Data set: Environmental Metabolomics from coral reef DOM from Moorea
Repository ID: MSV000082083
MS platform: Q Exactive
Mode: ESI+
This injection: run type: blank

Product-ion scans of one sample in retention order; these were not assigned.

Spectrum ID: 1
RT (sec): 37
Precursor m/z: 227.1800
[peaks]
pic 83.0859 / 41
pic 90.9768 / 200
pic 100.1123 / 999
pic 209.1654 / 295
pic 227.1760 / 441

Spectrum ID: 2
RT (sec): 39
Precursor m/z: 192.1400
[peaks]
pic 100.0756 / 22
pic 105.0701 / 120
pic 119.0493 / 362
pic 128.0197 / 45
pic 133.0650 / 493
pic 192.1386 / 999

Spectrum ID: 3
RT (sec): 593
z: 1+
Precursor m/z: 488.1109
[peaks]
pic 95.0161 / 42
pic 109.0317 / 217
pic 125.0265 / 40
pic 139.0422 / 472
pic 260.9914 / 44
pic 275.0070 / 182
pic 293.0177 / 62
pic 305.0172 / 106
pic 316.9633 / 236
pic 332.9576 / 62
pic 332.9953 / 75
pic 334.9733 / 60
pic 346.9739 / 284
pic 348.9887 / 97
pic 350.9700 / 41
pic 363.0062 / 193
pic 364.9845 / 274
pic 367.0013 / 43
pic 379.0001 / 288
pic 381.0159 / 235
pic 393.0155 / 210
pic 397.0108 / 139
pic 411.0267 / 702
pic 425.0422 / 999
pic 439.0577 / 438

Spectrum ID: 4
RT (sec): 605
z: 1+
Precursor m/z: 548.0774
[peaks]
pic 346.9736 / 214
pic 364.9848 / 233
pic 394.9407 / 258
pic 410.9330 / 103
pic 422.9710 / 106
pic 424.9516 / 999
pic 438.9669 / 171
pic 440.9819 / 46
pic 442.9621 / 199
pic 452.9826 / 129
pic 456.9794 / 239
pic 470.9931 / 720
pic 485.0086 / 663
pic 499.0259 / 269
pic 503.0212 / 44
pic 517.0348 / 125

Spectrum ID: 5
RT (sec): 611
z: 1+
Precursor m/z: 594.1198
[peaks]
pic 139.0421 / 56
pic 215.0405 / 63
pic 245.0516 / 59
pic 316.9638 / 82
pic 332.9575 / 71
pic 346.9744 / 315
pic 350.9697 / 62
pic 364.9846 / 326
pic 378.9993 / 78
pic 394.9406 / 264
pic 397.0109 / 50
pic 410.9355 / 84
pic 411.0249 / 163
pic 412.9533 / 55
pic 422.9723 / 94
pic 424.9515 / 999
pic 428.9462 / 48
pic 438.9669 / 170
pic 440.9843 / 111
pic 442.9622 / 219
pic 452.9824 / 152
pic 456.9770 / 237
pic 470.9936 / 688
pic 485.0093 / 560
pic 499.0248 / 458
pic 503.0217 / 98
pic 517.0360 / 110

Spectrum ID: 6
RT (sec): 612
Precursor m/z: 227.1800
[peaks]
pic 83.0857 / 41
pic 90.9767 / 325
pic 100.1122 / 999
pic 209.1651 / 331

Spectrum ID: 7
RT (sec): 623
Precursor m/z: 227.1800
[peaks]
pic 90.9768 / 500
pic 100.1122 / 999
pic 209.1651 / 323

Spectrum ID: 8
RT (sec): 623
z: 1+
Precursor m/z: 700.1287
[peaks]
pic 424.9515 / 88
pic 470.9030 / 72
pic 470.9928 / 58
pic 482.9390 / 124
pic 484.9178 / 99
pic 512.9496 / 999
pic 530.9598 / 64
pic 544.9756 / 90
pic 558.9909 / 119

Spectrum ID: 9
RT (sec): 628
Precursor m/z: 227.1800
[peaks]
pic 83.0856 / 43
pic 90.9768 / 728
pic 100.1122 / 999
pic 158.9642 / 67
pic 209.1653 / 332

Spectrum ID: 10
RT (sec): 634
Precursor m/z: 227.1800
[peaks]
pic 90.9768 / 953
pic 100.1122 / 999
pic 158.9643 / 85
pic 209.1653 / 315

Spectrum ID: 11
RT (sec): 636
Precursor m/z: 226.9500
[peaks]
pic 90.9768 / 999
pic 100.1122 / 806
pic 158.9642 / 84
pic 209.1652 / 258

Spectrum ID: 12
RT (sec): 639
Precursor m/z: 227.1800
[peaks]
pic 90.9768 / 999
pic 100.1122 / 854
pic 158.9643 / 75
pic 209.1652 / 232

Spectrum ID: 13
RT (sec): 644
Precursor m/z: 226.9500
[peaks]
pic 90.9768 / 999
pic 100.1122 / 624
pic 158.9643 / 72
pic 209.1652 / 209

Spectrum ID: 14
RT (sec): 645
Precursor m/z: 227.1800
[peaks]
pic 90.9768 / 999
pic 100.1122 / 747
pic 158.9643 / 76
pic 209.1651 / 218

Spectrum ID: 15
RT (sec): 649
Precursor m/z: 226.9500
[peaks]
pic 90.9768 / 999
pic 100.1122 / 884
pic 158.9645 / 96
pic 209.1652 / 280

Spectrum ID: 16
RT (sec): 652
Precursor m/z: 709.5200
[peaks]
pic 327.0776 / 99
pic 328.0826 / 76
pic 383.1410 / 216
pic 384.1452 / 238
pic 439.2038 / 312
pic 440.2080 / 395
pic 495.2669 / 484
pic 496.2698 / 999
pic 551.3304 / 197
pic 552.3327 / 657
pic 607.3936 / 135
pic 608.3951 / 720
pic 664.4587 / 587

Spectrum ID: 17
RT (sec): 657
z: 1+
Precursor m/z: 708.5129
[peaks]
pic 327.0779 / 128
pic 383.1413 / 327
pic 439.2039 / 584
pic 495.2668 / 999
pic 551.3293 / 502
pic 607.3918 / 546
pic 663.4549 / 409

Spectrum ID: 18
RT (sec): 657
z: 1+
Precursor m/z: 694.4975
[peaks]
pic 327.0779 / 140
pic 383.1414 / 279
pic 439.2041 / 501
pic 495.2667 / 999
pic 551.3293 / 514
pic 607.3920 / 587
pic 663.4550 / 395

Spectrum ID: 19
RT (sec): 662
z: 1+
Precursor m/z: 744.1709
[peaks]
pic 91.0575 / 677
pic 149.0452 / 270
pic 167.0559 / 748
pic 221.0852 / 161
pic 223.0643 / 53
pic 225.0426 / 233
pic 239.0951 / 735
pic 281.0511 / 104
pic 283.0306 / 151
pic 285.0097 / 178
pic 299.0617 / 999
pic 344.9767 / 194
pic 355.0705 / 258
pic 400.9862 / 158
pic 402.9677 / 41
pic 415.0358 / 178
pic 418.9958 / 979
pic 460.9505 / 178
pic 478.9619 / 88
pic 489.0560 / 376
pic 534.9756 / 182

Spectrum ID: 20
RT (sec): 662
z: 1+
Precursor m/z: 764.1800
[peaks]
pic 91.0575 / 474
pic 167.0557 / 91
pic 223.0641 / 566
pic 225.0433 / 551
pic 227.0221 / 44
pic 268.9787 / 79
pic 281.0512 / 114
pic 283.0305 / 110
pic 285.0099 / 442
pic 297.0818 / 94
pic 299.0614 / 999
pic 344.9771 / 78
pic 355.0700 / 784
pic 359.0286 / 270
pic 371.0999 / 139
pic 373.0815 / 72
pic 415.0385 / 80

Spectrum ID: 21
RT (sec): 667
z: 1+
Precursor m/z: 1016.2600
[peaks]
pic 91.0574 / 999
pic 149.0450 / 192
pic 167.0558 / 515
pic 181.0711 / 66
pic 221.0851 / 48
pic 223.0641 / 118
pic 225.0429 / 127
pic 237.0796 / 48
pic 239.0951 / 215
pic 268.9772 / 52
pic 285.0091 / 434
pic 299.0611 / 583
pic 342.9963 / 47
pic 344.9771 / 244
pic 355.0704 / 681
pic 359.0284 / 806
pic 371.0611 / 76
pic 371.1013 / 113
pic 400.9848 / 43
pic 415.0370 / 238
pic 418.9963 / 420
pic 429.0898 / 197
pic 445.0817 / 278
pic 447.3490 / 40
pic 475.0038 / 62
pic 489.0553 / 168

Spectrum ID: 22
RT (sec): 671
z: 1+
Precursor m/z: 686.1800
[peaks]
pic 91.0575 / 368
pic 167.0562 / 47
pic 223.0640 / 455
pic 225.0432 / 439
pic 227.0226 / 83
pic 268.9785 / 70
pic 281.0510 / 102
pic 283.0305 / 86
pic 285.0096 / 452
pic 297.0825 / 125
pic 299.0616 / 995
pic 303.0195 / 56
pic 355.0704 / 999
pic 359.0286 / 163
pic 371.1019 / 151
pic 373.0813 / 126
pic 429.0902 / 146

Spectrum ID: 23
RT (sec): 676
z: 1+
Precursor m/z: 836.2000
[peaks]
pic 91.0575 / 583
pic 149.0449 / 137
pic 167.0556 / 321
pic 223.0637 / 391
pic 225.0431 / 387
pic 239.0949 / 123
pic 281.0513 / 113
pic 285.0096 / 440
pic 299.0620 / 999
pic 300.0609 / 52
pic 341.0190 / 43
pic 344.9780 / 113
pic 355.0703 / 475
pic 357.0681 / 118
pic 359.0295 / 571
pic 361.0273 / 115
pic 373.0825 / 43
pic 415.0376 / 94
pic 418.9942 / 134
pic 429.0890 / 364

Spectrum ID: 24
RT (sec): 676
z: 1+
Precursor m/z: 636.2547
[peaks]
pic 91.0575 / 399
pic 149.0452 / 50
pic 167.0558 / 186
pic 223.0642 / 306
pic 225.0435 / 92
pic 249.1338 / 86
pic 268.9790 / 55
pic 283.0306 / 174
pic 285.0102 / 460
pic 285.0444 / 71
pic 291.1263 / 96
pic 299.0620 / 280
pic 303.0198 / 54
pic 305.1417 / 999
pic 344.9763 / 43
pic 355.0708 / 660
pic 359.0290 / 140
pic 367.1247 / 121
pic 371.1011 / 236
pic 373.0790 / 70
pic 415.0358 / 46
pic 429.0883 / 60

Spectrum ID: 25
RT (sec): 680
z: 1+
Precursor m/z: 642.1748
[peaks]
pic 91.0574 / 243
pic 107.0524 / 97
pic 149.0450 / 142
pic 163.0608 / 375
pic 167.0558 / 262
pic 181.0713 / 999
pic 223.0640 / 42
pic 237.0797 / 472
pic 239.0949 / 105
pic 255.2327 / 43
pic 285.0088 / 164
pic 299.0600 / 186
pic 344.9771 / 49
pic 355.0699 / 102
pic 371.0650 / 498
pic 415.0374 / 100
pic 418.9951 / 351
pic 489.0559 / 47
pic 593.1223 / 298

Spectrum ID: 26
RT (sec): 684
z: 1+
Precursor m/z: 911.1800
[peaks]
pic 91.0574 / 999
pic 149.0447 / 289
pic 167.0553 / 578
pic 168.0559 / 67
pic 181.0715 / 96
pic 223.0654 / 72
pic 225.0439 / 99
pic 239.0949 / 89
pic 268.9789 / 55
pic 285.0096 / 304
pic 286.0102 / 178
pic 299.0616 / 430
pic 300.0616 / 187
pic 324.9850 / 67
pic 343.9998 / 50
pic 344.9781 / 68
pic 355.0710 / 378
pic 356.0704 / 259
pic 357.0127 / 82
pic 359.0298 / 791
pic 360.0288 / 462
pic 371.0638 / 158
pic 372.0623 / 58
pic 401.9839 / 46
pic 415.0390 / 53
pic 416.0384 / 57
pic 418.9949 / 324
pic 419.9934 / 177
pic 430.0893 / 72
pic 445.0818 / 442
pic 446.0847 / 430
pic 447.3433 / 45
pic 475.0047 / 67
pic 561.2177 / 44
pic 564.0826 / 58
pic 766.4476 / 55

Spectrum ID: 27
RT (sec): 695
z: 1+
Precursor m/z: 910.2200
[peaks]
pic 91.0575 / 804
pic 114.0735 / 89
pic 149.0453 / 173
pic 167.0558 / 473
pic 221.0855 / 55
pic 223.0640 / 202
pic 225.0433 / 256
pic 239.0954 / 203
pic 268.9789 / 77
pic 281.0505 / 108
pic 283.0306 / 76
pic 285.0096 / 553
pic 297.0823 / 54
pic 299.0619 / 999
pic 303.0197 / 55
pic 341.0204 / 49
pic 342.9977 / 53
pic 344.9761 / 151
pic 355.0707 / 820
pic 359.0288 / 526
pic 371.1038 / 81
pic 373.0810 / 61
pic 400.9857 / 62
pic 415.0388 / 233
pic 418.9961 / 296
pic 429.0883 / 164
pic 460.9506 / 50
pic 475.0052 / 125
pic 489.0568 / 71
pic 563.0746 / 53

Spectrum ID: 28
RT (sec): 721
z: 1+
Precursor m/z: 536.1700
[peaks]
pic 91.0574 / 121
pic 149.0449 / 137
pic 167.0555 / 305
pic 223.0638 / 45
pic 225.0431 / 50
pic 239.0950 / 83
pic 281.0506 / 110
pic 283.0302 / 64
pic 299.0614 / 999
pic 344.9767 / 153
pic 359.0288 / 86
pic 415.0368 / 134

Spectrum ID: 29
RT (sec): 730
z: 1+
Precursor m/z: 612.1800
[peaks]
pic 91.0575 / 891
pic 92.0565 / 49
pic 93.0542 / 90
pic 149.0452 / 146
pic 167.0557 / 272
pic 221.0844 / 110
pic 239.0954 / 406
pic 240.0971 / 121
pic 241.0923 / 221
pic 268.9775 / 64
pic 281.0510 / 59
pic 285.0089 / 519
pic 286.0109 / 155
pic 287.0070 / 398
pic 299.0621 / 347
pic 300.0621 / 124
pic 301.0596 / 285
pic 303.0197 / 64
pic 346.9745 / 71
pic 355.0704 / 608
pic 356.0709 / 364
pic 357.0687 / 999
pic 373.0848 / 69
pic 375.0797 / 125
pic 417.0354 / 88
pic 420.9951 / 215

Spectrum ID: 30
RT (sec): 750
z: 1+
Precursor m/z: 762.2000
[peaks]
pic 91.0575 / 921
pic 93.0546 / 88
pic 136.9402 / 60
pic 149.0450 / 80
pic 167.0558 / 110
pic 186.1496 / 95
pic 188.9928 / 52
pic 221.9134 / 52
pic 223.0639 / 421
pic 224.0637 / 64
pic 225.0430 / 563
pic 225.0623 / 74
pic 226.0439 / 67
pic 226.9520 / 77
pic 227.0410 / 201
pic 285.0096 / 607
pic 286.0103 / 188
pic 287.0061 / 369
pic 299.0610 / 999
pic 300.0618 / 505
pic 301.0608 / 494
pic 355.0705 / 717
pic 356.0713 / 302
pic 357.0685 / 668
pic 359.0294 / 273
pic 360.0316 / 113
pic 361.0269 / 225
pic 371.1021 / 97
pic 373.0958 / 93
pic 375.0794 / 70
pic 429.0899 / 73
pic 431.0885 / 230
pic 441.3997 / 64
pic 506.4089 / 54
pic 525.2398 / 62
pic 746.0515 / 55
